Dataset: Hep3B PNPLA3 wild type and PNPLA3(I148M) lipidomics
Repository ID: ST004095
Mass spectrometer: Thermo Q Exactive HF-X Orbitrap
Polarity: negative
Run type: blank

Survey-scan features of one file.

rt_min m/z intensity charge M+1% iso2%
20.63 226.911 2.5e4 - - -
20.63 816.565 2.5e4 - - -
20.63 800.611 2.5e4 - - -
20.63 233.155 2.3e4 - - -
20.63 247.820 2.3e4 - - -
20.63 248.976 2.1e4 - - -
20.63 355.322 2.1e4 - - -
20.64 364.880 3.7e4 - - -
20.64 623.599 2.7e4 - - -
20.64 269.131 1.9e4 - - -
20.65 701.615 2.6e4 - - -
20.67 299.980 3.6e4 - - -
20.68 556.881 2.7e4 - - -
20.68 623.626 2.6e4 - - -
20.68 575.435 2.6e4 - - -
20.68 598.549 2.5e4 - - -
20.70 243.160 3.0e4 - - -
20.70 215.128 2.7e4 - - -
20.70 451.416 2.5e4 - - -
20.70 733.567 2.3e4 - - -
20.71 566.902 2.5e4 - - -
20.71 535.435 2.2e4 - - -
20.71 299.259 2.2e4 - - -
20.71 857.572 2.2e4 - - -
20.73 571.476 3.2e4 - - -
20.73 512.477 2.3e4 - - -
20.74 758.650 3.6e4 - - -
20.74 527.448 3.1e4 - - -
20.74 229.144 2.5e4 - - -
20.74 386.940 2.4e4 - - -
20.74 290.866 2.4e4 - - -
20.74 593.445 2.4e4 - - -
20.74 239.129 2.2e4 - - -
20.76 651.630 3.0e4 - - -
20.76 532.943 2.3e4 - - -
20.76 640.912 2.3e4 - - -
20.77 599.508 2.3e4 - - -
20.79 703.592 3.0e4 - - -
20.79 650.869 3.0e4 - - -
20.79 525.451 2.1e4 - - -
20.80 486.003 3.0e4 - - -
20.80 560.443 2.6e4 - - -
20.80 522.915 2.5e4 - - -
20.82 742.924 2.8e4 - - -
20.82 734.748 2.3e4 - - -
20.83 658.478 3.1e4 - - -
20.83 271.228 3.0e4 - - -
20.83 585.534 2.8e4 - - -
20.83 507.403 2.1e4 - - -
20.85 302.830 3.3e4 - - -
20.86 692.857 3.3e4 - - -
20.88 230.986 2.8e4 - - -
20.89 1097.860 3.4e4 - - -
20.89 1080.861 3.1e4 - - -
20.89 688.958 2.1e4 - - -
20.92 567.537 3.1e4 - - -
20.92 209.926 2.6e4 - - -
20.92 285.909 2.5e4 - - -
20.92 250.981 2.2e4 - - -
20.93 566.903 2.5e4 - - -
20.93 250.109 2.4e4 - - -
20.95 640.912 3.6e4 - - -
20.95 543.444 2.5e4 - - -
20.95 458.392 2.2e4 - - -
20.95 472.917 1.9e4 - - -
20.96 546.927 2.8e4 - - -
20.96 482.335 2.1e4 - - -
20.96 437.401 1.9e4 - - -
20.98 280.898 3.5e4 - - -
20.99 711.688 3.6e4 - - -
20.99 229.108 2.9e4 - - -
20.99 493.462 2.6e4 - - -
21.01 520.933 3.5e4 - - -
21.01 1045.859 3.1e4 - - -
21.01 484.445 2.8e4 - - -
21.01 711.654 2.4e4 - - -
21.01 723.628 2.3e4 - - -
21.04 650.868 2.6e4 - - -
21.05 775.792 3.2e4 - - -
21.05 250.109 3.0e4 - - -
21.05 511.437 2.2e4 - - -
21.07 317.965 3.5e4 - - -
21.07 302.829 3.4e4 - - -
21.07 549.525 2.9e4 - - -
21.07 215.129 2.9e4 - - -
21.07 330.036 2.3e4 - - -
21.07 317.951 2.2e4 - - -
21.08 465.432 3.3e4 - - -
21.08 290.866 3.0e4 - - -
21.08 599.508 3.0e4 - - -
21.08 241.108 1.6e4 - - -
21.10 362.876 2.6e4 - - -
21.11 298.957 2.5e4 - - -
21.13 688.957 3.5e4 - - -
21.13 207.088 3.4e4 - - -
21.13 720.733 3.2e4 - - -
21.15 300.920 3.1e4 - - -
21.16 226.985 3.4e4 - - -
21.17 593.444 3.1e4 - - -
21.17 201.940 3.1e4 - - -
21.17 692.856 2.5e4 - - -
21.19 401.926 2.7e4 - - -
21.19 1013.878 2.6e4 - - -
21.19 229.144 2.5e4 - - -
21.19 498.915 2.4e4 - - -
21.21 646.857 3.7e4 - - -
21.21 484.446 3.1e4 - - -
21.21 271.228 3.0e4 - - -
21.21 770.961 2.7e4 - - -
21.22 707.692 3.0e4 - - -
21.22 304.915 1.9e4 - - -
21.24 530.310 3.7e4 - - -
21.24 527.449 3.1e4 - - -
21.25 506.982 3.5e4 - - -
21.27 386.940 2.8e4 - - -
21.28 280.898 3.6e4 - - -
21.28 290.866 3.1e4 - - -
21.28 482.336 2.4e4 - - -
21.29 779.748 3.5e4 - - -
21.29 245.984 3.1e4 - - -
21.32 741.570 3.7e4 - - -
21.32 742.923 3.1e4 - - -
21.32 585.535 2.9e4 - - -
21.32 800.612 2.7e4 - - -
21.34 497.459 3.6e4 - - -
21.34 302.832 3.3e4 - - -
21.34 752.720 3.2e4 - - -
21.34 599.508 2.7e4 - - -
21.35 638.594 2.8e4 - - -
21.35 1141.841 2.6e4 - - -
21.35 714.845 2.4e4 - - -
21.35 437.400 2.2e4 - - -
21.35 572.479 2.2e4 - - -
21.37 469.913 3.7e4 - - -
21.37 792.860 3.2e4 - - -
21.37 469.426 3.0e4 - - -
21.37 718.575 2.6e4 - - -
21.37 532.412 2.4e4 - - -
21.39 543.445 3.2e4 - - -
21.39 456.414 3.0e4 - - -
21.39 229.108 2.9e4 - - -
21.39 464.955 2.5e4 - - -
21.40 767.750 3.3e4 - - -
21.40 692.856 2.8e4 - - -
21.40 699.602 2.7e4 - - -
21.40 441.395 2.3e4 - - -
21.42 659.454 3.4e4 - - -
21.42 748.763 3.3e4 - - -
21.42 443.373 2.4e4 - - -
21.42 645.151 2.4e4 - - -
21.42 203.929 2.4e4 - - -
21.43 207.088 3.3e4 - - -
21.43 679.661 3.1e4 - - -
21.43 613.565 2.5e4 - - -
21.46 733.566 3.5e4 - - -
21.46 520.933 3.2e4 - - -
21.46 226.985 3.2e4 - - -
21.46 863.842 2.9e4 - - -
21.48 1044.856 3.3e4 - - -
21.48 549.525 3.1e4 - - -
21.48 723.627 3.0e4 - - -
21.48 294.982 3.0e4 - - -
21.48 823.623 3.0e4 - - -
21.48 593.443 2.9e4 - - -
21.48 239.129 2.6e4 - - -
21.48 257.176 2.6e4 - - -
21.49 640.912 3.5e4 - - -
21.49 1019.839 2.9e4 - - -
21.49 623.599 2.7e4 - - -
21.51 779.748 3.3e4 - - -
21.51 522.915 3.0e4 - - -
21.51 225.897 2.9e4 - - -
21.51 313.275 2.3e4 - - -
21.52 762.780 3.3e4 - - -
21.52 203.929 2.8e4 - - -
21.54 595.568 2.9e4 - - -
21.55 1142.847 3.6e4 - - -
21.55 427.379 2.8e4 - - -
21.57 705.575 3.7e4 - - -
21.57 1141.844 3.0e4 - - -
21.57 215.005 2.5e4 - - -
21.57 804.826 2.5e4 - - -
21.57 250.109 2.4e4 - - -
21.57 275.077 2.1e4 - - -
21.58 638.594 3.5e4 - - -
21.58 691.555 3.0e4 - - -
21.58 429.357 2.9e4 - - -
21.58 451.416 2.6e4 - - -
21.60 742.922 3.1e4 - - -
21.60 271.228 3.0e4 - - -
21.61 486.003 3.1e4 - - -
21.61 248.969 2.4e4 - - -
21.63 701.616 3.3e4 - - -
21.63 530.310 2.4e4 - - -
21.63 245.901 2.3e4 - - -
21.63 201.940 2.3e4 - - -
21.63 225.007 1.7e4 - - -
21.64 479.447 3.4e4 - - -
21.64 714.541 2.8e4 - - -
21.66 231.985 2.3e4 - - -
21.67 229.090 2.4e4 - - -
21.67 443.373 2.3e4 - - -
21.69 308.916 3.2e4 - - -
21.69 774.645 3.0e4 - - -
21.69 598.549 2.8e4 - - -
21.69 295.952 2.4e4 - - -
21.69 229.108 2.3e4 - - -
21.70 707.693 3.3e4 - - -
21.70 686.509 3.3e4 - - -
21.70 482.335 3.1e4 - - -
21.70 520.933 3.0e4 - - -
21.70 1044.858 2.9e4 - - -
21.72 841.628 3.6e4 - - -
21.72 624.868 3.3e4 - - -
21.72 723.628 3.1e4 - - -
21.72 560.443 2.8e4 - - -
21.72 229.144 2.5e4 - - -
21.73 570.518 3.6e4 - - -
21.73 371.901 3.4e4 - - -
21.73 247.820 3.0e4 - - -
21.73 313.238 2.8e4 - - -
21.73 770.961 2.8e4 - - -
21.73 231.925 2.7e4 - - -
21.73 458.392 2.6e4 - - -
21.75 245.984 2.9e4 - - -
21.75 683.605 2.8e4 - - -
21.75 285.207 2.6e4 - - -
21.78 201.940 2.8e4 - - -
21.78 421.227 2.2e4 - - -
21.79 210.916 3.4e4 - - -
21.79 230.986 3.1e4 - - -
21.79 229.108 2.9e4 - - -
21.79 613.566 2.7e4 - - -
21.81 302.830 3.6e4 - - -
21.81 359.071 3.4e4 - - -
21.81 817.838 3.1e4 - - -
21.81 782.612 2.9e4 - - -
21.81 225.897 2.7e4 - - -
21.81 717.749 2.7e4 - - -
21.82 546.927 3.7e4 - - -
21.82 226.985 3.5e4 - - -
21.82 271.228 3.3e4 - - -
21.82 484.445 3.2e4 - - -
21.84 530.310 3.1e4 - - -
21.85 486.003 3.1e4 - - -
21.85 260.036 2.9e4 - - -
21.85 731.765 2.4e4 - - -
21.85 498.916 2.2e4 - - -
21.87 1142.843 3.2e4 - - -
21.87 401.926 2.9e4 - - -
21.88 497.459 3.2e4 - - -
21.88 441.395 2.9e4 - - -
21.88 317.232 2.2e4 - - -
21.90 714.844 3.7e4 - - -
21.90 392.956 2.5e4 - - -
21.91 774.645 3.5e4 - - -
21.91 595.568 3.5e4 - - -
21.91 566.902 2.7e4 - - -
21.91 572.480 2.4e4 - - -
21.93 549.525 3.6e4 - - -
21.93 430.926 3.0e4 - - -
21.93 507.403 2.5e4 - - -
21.93 460.943 2.5e4 - - -
21.94 493.463 3.3e4 - - -
21.94 753.576 2.9e4 - - -
21.94 691.555 2.7e4 - - -
21.94 231.986 2.6e4 - - -
21.94 295.952 2.4e4 - - -
21.96 501.440 2.5e4 - - -
21.97 823.624 3.1e4 - - -
21.97 469.913 3.1e4 - - -
21.99 627.539 3.7e4 - - -
21.99 330.036 2.7e4 - - -
21.99 650.515 2.7e4 - - -
21.99 451.416 2.1e4 - - -
22.00 443.373 3.0e4 - - -
22.00 1013.877 2.6e4 - - -
22.00 285.207 2.5e4 - - -
22.00 560.443 2.5e4 - - -
22.02 479.447 3.6e4 - - -
22.02 653.610 3.5e4 - - -
22.02 239.129 3.2e4 - - -
22.02 229.090 3.0e4 - - -
22.03 717.750 3.5e4 - - -
22.03 497.421 3.2e4 - - -
22.03 693.653 3.1e4 - - -
22.03 300.920 2.7e4 - - -
22.05 807.779 3.4e4 - - -
22.05 317.951 3.4e4 - - -
22.06 482.336 3.6e4 - - -
22.06 1141.845 3.0e4 - - -
22.06 247.820 2.7e4 - - -
22.08 1008.903 3.6e4 - - -
22.08 469.426 3.5e4 - - -
22.08 651.631 2.9e4 - - -
22.08 472.408 2.9e4 - - -
22.08 1097.860 2.7e4 - - -
22.09 521.494 3.5e4 - - -
22.09 245.984 3.4e4 - - -
22.09 212.999 3.1e4 - - -
22.09 593.443 2.7e4 - - -
22.09 483.469 2.6e4 - - -
22.09 683.605 2.6e4 - - -
22.09 810.910 2.5e4 - - -
22.09 455.438 2.4e4 - - -
22.09 683.654 2.3e4 - - -
22.11 613.566 3.4e4 - - -
22.11 546.927 2.8e4 - - -
22.11 563.466 2.3e4 - - -
22.13 650.868 3.1e4 - - -
22.13 376.904 3.0e4 - - -
22.13 818.843 2.8e4 - - -
22.14 525.452 3.7e4 - - -
22.14 507.404 2.8e4 - - -
22.14 589.485 2.3e4 - - -
22.14 294.983 2.2e4 - - -
22.16 780.751 3.5e4 - - -
22.16 210.916 3.4e4 - - -
22.16 595.568 3.3e4 - - -
22.16 585.344 3.0e4 - - -
22.16 526.474 2.7e4 - - -
22.16 233.154 2.1e4 - - -
22.17 497.458 3.6e4 - - -
22.17 206.972 3.5e4 - - -
22.17 615.503 3.4e4 - - -
22.17 888.922 2.9e4 - - -
22.17 362.876 2.9e4 - - -
22.18 274.088 3.1e4 - - -
22.18 308.916 2.8e4 - - -
22.18 560.444 2.8e4 - - -
22.20 742.923 3.6e4 - - -
22.20 313.239 3.5e4 - - -
22.20 458.392 3.3e4 - - -
22.21 790.811 3.5e4 - - -
22.23 699.602 3.5e4 - - -
22.23 444.891 3.4e4 - - -
22.23 745.782 3.4e4 - - -
22.23 355.322 2.9e4 - - -
22.23 207.088 2.8e4 - - -
22.24 692.701 3.6e4 - - -
22.24 759.797 3.2e4 - - -
22.24 689.718 3.1e4 - - -
22.24 740.847 2.5e4 - - -
22.24 313.275 2.3e4 - - -
22.26 230.986 2.8e4 - - -
22.29 260.036 3.3e4 - - -
22.29 1044.858 3.0e4 - - -
22.31 690.955 2.6e4 - - -
22.32 731.766 3.5e4 - - -
22.32 535.435 3.3e4 - - -
22.32 243.124 3.2e4 - - -
22.34 560.443 3.5e4 - - -
22.35 701.617 3.6e4 - - -
22.35 257.176 2.9e4 - - -
22.35 598.550 2.9e4 - - -
22.35 659.453 2.8e4 - - -
22.35 705.572 2.7e4 - - -
22.35 226.911 2.2e4 - - -
22.37 511.437 2.6e4 - - -
22.38 367.961 3.4e4 - - -
22.38 302.828 3.2e4 - - -
22.38 309.172 2.2e4 - - -
22.38 215.092 1.9e4 - - -
22.40 540.508 2.3e4 - - -
22.41 691.556 3.4e4 - - -
22.41 566.902 3.4e4 - - -
22.41 290.866 2.5e4 - - -
22.43 549.526 3.6e4 - - -
22.43 441.395 3.5e4 - - -
22.43 1019.839 3.2e4 - - -
22.43 472.407 3.0e4 - - -
22.44 615.503 3.5e4 - - -
22.44 212.999 3.1e4 - - -
22.44 543.445 3.0e4 - - -
22.44 250.109 2.9e4 - - -
22.44 285.207 2.6e4 - - -
22.44 269.132 2.5e4 - - -
22.44 692.856 2.5e4 - - -
22.44 247.820 2.2e4 - - -
22.46 225.897 3.3e4 - - -
22.46 302.833 3.2e4 - - -
22.46 229.144 3.1e4 - - -
22.47 658.478 3.0e4 - - -
22.47 362.876 3.0e4 - - -
22.47 229.108 2.9e4 - - -
22.48 294.982 2.9e4 - - -
22.50 429.357 3.3e4 - - -
22.50 1080.861 3.0e4 - - -
22.50 437.400 3.0e4 - - -
22.50 512.477 2.9e4 - - -
22.50 507.478 2.8e4 - - -
22.50 1013.878 2.7e4 - - -
22.50 546.926 2.6e4 - - -
22.50 451.416 2.6e4 - - -
22.50 693.653 2.5e4 - - -
22.52 664.670 2.8e4 - - -
22.53 810.910 3.2e4 - - -
22.53 650.516 3.1e4 - - -
22.53 759.796 2.8e4 - - -
22.55 748.764 3.3e4 - - -
